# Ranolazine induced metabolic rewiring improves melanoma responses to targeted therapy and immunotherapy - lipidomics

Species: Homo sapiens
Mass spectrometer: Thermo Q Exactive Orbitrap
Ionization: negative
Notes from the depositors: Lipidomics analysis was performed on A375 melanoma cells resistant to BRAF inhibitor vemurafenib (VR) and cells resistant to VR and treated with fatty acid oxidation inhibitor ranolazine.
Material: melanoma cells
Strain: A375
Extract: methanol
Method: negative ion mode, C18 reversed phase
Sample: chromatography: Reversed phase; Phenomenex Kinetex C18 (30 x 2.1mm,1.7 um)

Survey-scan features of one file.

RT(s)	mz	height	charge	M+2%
289	838.5595	1.8e4	-	-
289	469.0298	1.6e4	-	-
289	198.1132	1.6e4	-	-
289	816.5769	1.6e4	-	-
289	214.1447	1.6e4	-	-
289	130.0862	1.4e4	-	-
289	180.1024	1.3e4	-	-
289	195.1134	1.2e4	-	-
289	267.1604	1.1e4	-	-
289	196.0975	1.1e4	-	-
289	226.1085	1.1e4	-	-
289	788.5462	9.1e4	1	17
289	786.5305	3.9e4	1	-
289	810.5294	2.4e4	-	-
289	836.5454	2.3e4	-	-
289	834.5304	2.0e4	-	-
289	283.2804	1.3e4	-	-
290	303.2333	2.3e4	-	-
290	445.3537	2.1e4	-	-
290	188.1286	1.8e4	-	-
290	339.3270	1.1e4	-	-
290	200.1289	9.5e3	-	-
290	208.0977	9.4e3	-	-
290	131.0339	3.2e4	-	-
290	246.9811	1.8e4	-	-
290	361.2238	1.2e4	-	-
290	361.2599	2.4e4	-	-
290	482.2546	1.9e4	-	-
290	593.1224	9.7e3	-	-
290	192.1026	9.0e3	-	-
291	283.2803	1.3e4	-	-
291	319.1401	1.2e4	-	-
292	375.2754	1.2e4	-	-
292	325.2387	9.7e3	-	-
292	209.1544	9.5e3	-	-
292	341.2698	1.3e4	-	-
293	405.2861	2.9e4	-	-
293	282.9579	3.0e4	-	-
293	445.2083	8.4e3	-	-
294	283.2800	1.2e4	-	-
295	207.1023	8.5e3	-	-
296	268.2364	9.4e3	-	-
297	387.2755	6.6e3	-	-
297	244.1554	6.4e3	-	-
298	239.8713	8.0e3	-	-
298	147.0653	9.6e3	-	-
298	226.1083	7.0e3	-	-
